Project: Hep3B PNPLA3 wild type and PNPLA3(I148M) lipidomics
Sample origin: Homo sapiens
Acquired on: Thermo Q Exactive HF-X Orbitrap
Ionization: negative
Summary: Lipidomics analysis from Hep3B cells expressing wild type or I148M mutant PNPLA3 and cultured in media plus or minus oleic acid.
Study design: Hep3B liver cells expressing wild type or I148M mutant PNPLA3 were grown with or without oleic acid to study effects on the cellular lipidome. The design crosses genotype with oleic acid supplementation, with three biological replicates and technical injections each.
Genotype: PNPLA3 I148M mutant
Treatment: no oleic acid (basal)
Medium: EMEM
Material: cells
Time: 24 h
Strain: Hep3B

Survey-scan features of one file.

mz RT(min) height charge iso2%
748.592 9.43 9.9e4 - -
924.576 9.43 7.0e4 1 -
933.534 9.43 7.0e4 - -
1020.463 9.43 6.0e4 - -
748.889 9.43 5.8e4 - -
212.881 9.43 4.0e4 - -
329.233 9.43 3.9e4 - -
866.517 9.45 2.2e5 1 -
754.504 9.45 1.4e5 1 -
975.521 9.45 9.6e4 - -
946.459 9.45 6.9e4 - -
728.449 9.45 4.9e4 - -
839.548 9.45 3.6e4 - -
1502.042 9.45 3.5e4 - -
934.503 9.46 6.1e4 - -
765.504 9.46 5.5e4 - -
871.547 9.46 4.0e4 - -
738.509 9.48 1.2e5 1 -
369.337 9.48 6.7e4 - -
787.533 9.48 5.9e4 - -
314.112 9.48 4.4e4 - -
876.563 9.48 4.2e4 - -
884.488 9.49 1.6e5 - -
486.997 9.49 4.5e4 - -
430.069 9.49 3.7e4 - -
680.467 9.51 9.4e4 1 -
799.577 9.51 4.0e4 - -
928.487 9.51 3.7e4 - -
608.451 9.52 7.8e4 - -
1478.041 9.52 6.6e4 - -
897.471 9.52 4.7e4 - -
236.930 9.52 4.6e4 - -
829.483 9.54 1.0e5 - -
706.466 9.54 8.8e4 - -
285.207 9.54 4.3e4 - -
409.311 9.54 3.6e4 - -
239.129 9.54 3.6e4 - -
721.550 9.55 1.8e5 1 -
875.489 9.55 7.0e4 - -
874.484 9.55 6.0e4 - -
242.994 9.55 3.9e4 - -
869.520 9.57 1.6e5 1 -
896.467 9.57 8.0e4 - -
783.587 9.57 5.4e4 - -
773.522 9.58 2.8e5 - -
828.479 9.58 2.2e5 - -
652.456 9.58 1.3e5 1 -
786.531 9.58 1.2e5 - -
239.092 9.58 5.8e4 - -
890.449 9.58 5.3e4 - -
1479.045 9.58 4.6e4 - -
778.541 9.58 4.1e4 - -
840.435 9.58 4.1e4 - -
440.419 9.58 3.6e4 - -
212.979 9.60 3.2e5 - -
778.464 9.60 1.4e5 1 -
844.524 9.60 5.5e4 - -
827.555 9.61 1.6e5 - -
730.503 9.61 5.3e4 - -
901.506 9.63 7.3e4 - -
972.474 9.63 5.1e4 - -
1040.462 9.63 5.1e4 - -
715.511 9.64 1.4e5 - -
910.504 9.64 1.2e5 - -
223.028 9.64 6.0e4 - -
960.519 9.64 5.4e4 - -
1363.035 9.64 5.3e4 - -
297.243 9.64 3.9e4 - -
842.516 9.66 3.4e5 1 -
892.532 9.66 2.0e5 - -
854.496 9.66 8.7e4 - -
904.487 9.66 6.7e4 - -
825.502 9.66 4.6e4 - -
314.112 9.66 3.9e4 - -
951.235 9.67 1.8e5 1 84
242.176 9.69 5.9e4 - -
813.561 9.69 5.0e4 - -
313.078 9.69 4.6e4 - -
271.228 9.69 4.0e4 - -
1061.480 9.70 9.8e4 - -
993.494 9.72 2.3e5 1 -
1716.040 9.72 2.2e5 1 -
987.476 9.72 1.5e5 1 -
573.416 9.72 1.3e5 - -
727.600 9.72 1.3e5 - -
857.991 9.72 1.3e5 - -
1225.743 9.72 1.3e5 - -
857.073 9.72 1.0e5 - -
216.879 9.72 7.1e4 - -
214.385 9.72 6.9e4 - -
248.953 9.72 6.4e4 - -
1587.048 9.73 1.6e5 1 -
1595.017 9.73 1.4e5 1 -
850.243 9.73 1.3e5 - -
864.886 9.73 1.2e5 - -
737.456 9.73 9.3e4 - -
302.829 9.73 8.0e4 - -
831.647 9.73 6.5e4 - -
743.595 9.75 1.2e5 1 -
1339.734 9.75 1.2e5 1 -
681.615 9.75 1.1e5 - -
737.576 9.75 9.7e4 - -
214.380 9.75 7.2e4 - -
860.581 9.75 6.7e4 - -
312.172 9.75 5.8e4 - -
315.254 9.75 5.2e4 - -
214.465 9.76 1.8e5 - -
311.223 9.76 5.4e4 - -
462.323 9.76 4.3e4 - -
742.632 9.78 1.7e5 1 -
860.590 9.78 1.2e5 - -
1742.057 9.78 1.2e5 1 55
732.521 9.78 7.2e4 - -
474.286 9.78 6.6e4 - -
728.604 9.78 6.5e4 - -
673.528 9.79 3.6e5 1 -
883.636 9.79 1.8e5 - -
1621.032 9.79 1.5e5 1 -
891.237 9.79 1.2e5 - -
875.930 9.79 1.1e5 - -
794.555 9.79 8.3e4 - -
1613.063 9.79 8.3e4 - -
220.883 9.79 6.4e4 - -
1013.492 9.81 1.5e5 1 -
765.528 9.81 8.7e4 - -
329.233 9.81 4.5e4 - -
900.576 9.82 2.4e5 1 22
1768.072 9.82 1.3e5 1 63
884.437 9.82 1.1e5 - -
269.212 9.82 4.3e4 - -
1019.509 9.84 2.6e5 1 30
859.585 9.84 1.6e5 - -
214.463 9.84 1.2e5 - -
1081.478 9.84 6.7e4 - -
220.889 9.84 5.3e4 - -
203.060 9.84 5.1e4 - -
277.144 9.84 4.4e4 - -
299.919 9.85 2.1e5 - -
1087.494 9.85 1.2e5 1 -
740.525 9.85 1.0e5 - -
839.619 9.85 8.8e4 1 -
1149.464 9.85 6.4e4 - -
228.905 9.85 6.0e4 - -
1155.482 9.85 5.7e4 - -
771.576 9.85 5.6e4 - -
295.228 9.85 4.1e4 - -
581.138 9.85 4.0e4 - -
1226.746 9.87 7.6e4 - -
210.884 9.87 6.5e4 - -
227.092 9.87 4.5e4 - -
870.585 9.87 4.0e4 - -
344.979 9.88 7.7e4 - -
707.467 9.88 5.8e4 - -
271.228 9.88 4.8e4 - -
922.611 9.90 1.5e5 1 -
869.533 9.90 9.2e4 - -
216.879 9.90 5.0e4 - -
816.436 9.90 4.4e4 - -
326.188 9.90 4.0e4 - -
833.472 9.90 3.8e4 - -
232.931 9.90 3.6e4 - -
872.467 9.91 1.1e5 1 -
850.485 9.91 7.2e4 1 -
866.451 9.91 6.4e4 - -
822.452 9.91 6.3e4 - -
212.910 9.91 6.0e4 - -
236.930 9.91 5.7e4 - -
937.519 9.91 4.5e4 - -
228.994 9.91 4.1e4 - -
686.447 9.91 4.1e4 - -
788.514 9.91 3.9e4 - -
440.419 9.91 3.7e4 - -
754.464 9.93 1.7e5 1 -
232.986 9.93 6.1e4 - -
940.457 9.93 5.6e4 - -
756.518 9.93 5.0e4 - -
645.451 9.93 4.7e4 - -
299.259 9.93 3.8e4 - -
787.476 9.94 1.6e5 1 -
664.477 9.94 7.4e4 - -
934.439 9.94 4.0e4 - -
763.562 9.96 1.7e5 1 24
718.482 9.96 1.1e5 - -
329.032 9.96 8.3e4 - -
855.461 9.96 6.1e4 - -
936.519 9.96 5.2e4 - -
316.948 9.96 4.6e4 - -
780.480 9.97 1.4e5 1 -
736.587 9.97 7.3e4 - -
310.931 9.97 4.3e4 - -
250.964 9.97 3.8e4 - -
764.603 9.97 3.7e4 - -
848.468 9.99 5.7e4 - -
595.326 9.99 4.8e4 - -
731.551 10.00 1.5e5 - -
741.527 10.00 5.5e4 - -
398.372 10.00 3.7e4 - -
676.492 10.02 1.1e5 - -
830.495 10.02 1.1e5 - -
813.493 10.02 8.0e4 - -
804.503 10.02 7.4e4 - -
264.934 10.02 7.2e4 - -
1110.688 10.02 6.1e4 - -
862.561 10.03 2.6e5 - -
749.491 10.03 2.1e5 - -
876.569 10.03 9.8e4 - -
1090.478 10.03 6.5e4 - -
1588.057 10.03 6.3e4 - -
619.467 10.03 4.9e4 - -
864.566 10.03 4.0e4 - -
730.548 10.05 3.2e5 - -
766.527 10.05 1.6e5 - -
962.526 10.05 7.5e4 - -
1297.763 10.05 6.4e4 1 -
785.535 10.06 1.2e5 - -
1028.507 10.06 1.2e5 1 -
811.525 10.06 8.0e4 - -
529.390 10.06 6.0e4 - -
214.465 10.08 1.6e5 - -
814.517 10.08 1.6e5 - -
926.592 10.08 1.2e5 - -
206.013 10.08 3.8e4 - -
960.520 10.09 3.2e5 1 -
954.503 10.09 2.3e5 1 -
845.519 10.09 2.0e5 - -
824.113 10.09 1.8e5 3 -
863.563 10.09 1.6e5 - -
1023.668 10.09 1.5e5 1 -
759.566 10.09 1.3e5 1 -
908.506 10.09 1.1e5 - -
206.136 10.09 1.1e5 - -
206.142 10.09 1.1e5 - -
1022.491 10.09 1.0e5 - -
938.525 10.09 9.8e4 - -
1580.090 10.09 8.6e4 1 -
206.387 10.09 7.3e4 - -
220.877 10.09 7.1e4 - -
831.527 10.09 7.0e4 - -
206.392 10.09 6.1e4 - -
409.311 10.09 5.4e4 - -
297.243 10.09 5.3e4 - -
825.457 10.10 2.0e5 - -
825.001 10.10 1.0e5 - -
1848.211 10.12 1.6e5 1 -
1672.077 10.12 9.1e4 1 74
215.128 10.12 6.3e4 - -
688.491 10.12 5.9e4 - -
1022.662 10.14 3.1e5 - -
1136.656 10.14 1.8e5 1 -
817.692 10.14 1.4e5 - -
830.518 10.14 1.2e5 - -
825.478 10.15 2.0e5 - -
724.493 10.15 1.5e5 - -
703.512 10.15 7.3e4 - -
1554.071 10.15 7.2e4 1 -
939.529 10.15 7.2e4 - -
818.677 10.15 6.1e4 - -
1630.107 10.16 1.4e5 1 60
702.587 10.16 1.2e5 - -
207.088 10.16 7.8e4 - -
895.533 10.18 3.6e5 1 -
871.534 10.18 2.6e5 1 -
302.831 10.18 8.0e4 - -
918.548 10.19 2.1e5 1 -
383.353 10.19 7.4e4 - -
785.516 10.21 1.8e5 - -
850.484 10.21 1.4e5 - -
934.437 10.21 9.2e4 - -
1516.038 10.22 3.4e5 1 56
872.467 10.22 3.1e5 1 -
730.701 10.22 1.3e5 - -
467.447 10.22 1.2e5 - -
1492.036 10.22 7.2e4 - -
462.322 10.22 6.5e4 - -
301.217 10.22 4.9e4 - -
1473.990 10.24 2.9e5 1 53
866.449 10.24 2.2e5 1 -
214.467 10.24 1.9e5 - -
838.540 10.24 1.3e5 - -
742.351 10.24 1.1e5 - -
297.162 10.24 8.4e4 - -
1495.975 10.24 8.1e4 - -
313.238 10.24 8.0e4 - -
551.479 10.25 9.4e4 - -
940.454 10.25 8.7e4 - -
708.518 10.25 7.6e4 - -
239.092 10.25 7.0e4 - -
1500.004 10.27 2.5e5 1 54
1542.057 10.27 2.2e5 1 57
221.154 10.27 9.1e4 - -
294.179 10.27 8.6e4 - -
236.105 10.28 9.5e4 - -
1569.071 10.28 9.0e4 - -
681.615 10.30 8.9e4 - -
831.647 10.30 7.8e4 - -
815.508 10.31 2.0e5 1 -
727.600 10.31 1.5e5 1 -
876.495 10.31 1.1e5 - -
869.536 10.31 7.9e4 - -
227.092 10.31 6.0e4 - -
214.463 10.33 2.1e5 - -
762.899 10.33 1.4e5 - -
898.483 10.34 2.4e5 1 -
1526.022 10.34 2.3e5 1 54
892.466 10.34 1.9e5 1 -
816.655 10.34 1.7e5 - -
762.117 10.34 1.3e5 - -
411.384 10.34 1.3e5 - -
768.681 10.34 1.2e5 - -
1511.029 10.34 1.0e5 1 -
961.457 10.34 9.5e4 - -
694.482 10.34 9.3e4 - -
302.827 10.34 7.8e4 - -
785.532 10.36 1.6e5 1 -
687.480 10.36 1.3e5 - -
756.408 10.36 1.0e5 - -
798.563 10.36 9.5e4 - -
744.596 10.36 8.8e4 - -
762.135 10.36 8.3e4 - -
741.520 10.36 7.7e4 - -
856.533 10.37 1.1e5 - -
1537.045 10.37 1.1e5 1 -
474.286 10.37 8.2e4 - -
815.651 10.39 1.9e5 - -
727.645 10.39 1.8e5 - -
699.617 10.39 1.1e5 1 -
544.450 10.39 9.8e4 - -
745.552 10.39 7.7e4 - -
839.613 10.39 6.5e4 - -
735.582 10.40 1.8e5 - -
508.473 10.40 1.5e5 - -
571.470 10.40 1.4e5 - -
953.536 10.40 1.3e5 - -
302.833 10.40 6.9e4 - -
683.610 10.40 6.3e4 - -
951.521 10.42 1.4e5 - -
911.557 10.42 8.6e4 - -
207.088 10.42 7.5e4 - -
212.910 10.42 7.4e4 - -
204.940 10.42 4.6e4 - -
734.488 10.42 4.4e4 - -
844.596 10.43 2.7e5 1 -
714.553 10.43 1.7e5 1 -
859.584 10.43 1.7e5 - -
1094.684 10.43 1.6e5 1 -
860.610 10.43 1.1e5 - -
823.624 10.43 1.1e5 - -
780.480 10.43 5.8e4 - -
229.144 10.43 4.8e4 - -
271.016 10.45 9.6e4 - -
977.497 10.45 9.1e4 - -
829.549 10.45 8.9e4 - -
909.551 10.46 3.6e5 1 -
909.507 10.46 1.7e5 1 -
299.919 10.46 1.1e5 - -
903.492 10.46 1.0e5 - -
1548.070 10.46 9.6e4 - -
779.843 10.46 8.6e4 - -
720.495 10.46 8.2e4 - -
878.579 10.46 7.4e4 - -
426.404 10.46 5.0e4 - -
216.879 10.46 4.6e4 - -
715.505 10.46 4.6e4 - -
825.502 10.46 4.4e4 - -
842.524 10.48 3.1e5 1 -
794.556 10.48 2.8e5 1 -
849.566 10.48 2.3e5 - -
226.978 10.48 2.2e5 - -
833.519 10.48 2.1e5 - -
773.467 10.48 1.2e5 - -
329.033 10.48 8.6e4 - -
795.588 10.49 1.8e5 1 -
803.554 10.51 1.8e5 - -
868.532 10.51 1.8e5 - -
715.612 10.51 8.4e4 - -
701.616 10.51 4.4e4 - -
806.496 10.52 1.8e5 - -
791.550 10.52 1.1e5 - -
816.607 10.52 1.0e5 - -
864.577 10.52 7.7e4 - -
242.176 10.52 5.3e4 - -
795.635 10.54 1.7e5 - -
939.522 10.54 1.0e5 - -
738.542 10.54 8.4e4 - -
767.301 10.54 7.7e4 - -
743.633 10.54 6.0e4 - -
1476.100 10.55 1.6e5 1 96
877.524 10.57 3.2e5 1 -
707.487 10.57 1.4e5 1 -
241.996 10.57 9.6e4 - -
945.511 10.58 1.4e5 - -
737.537 10.58 1.2e5 - -
748.632 10.59 2.6e5 - -
747.209 10.59 2.0e5 - -
1587.107 10.59 1.1e5 - -
932.633 10.59 8.0e4 - -
1529.119 10.59 7.4e4 - -
344.979 10.59 7.4e4 - -
1443.112 10.61 3.4e5 1 47
747.192 10.61 2.6e5 1 -
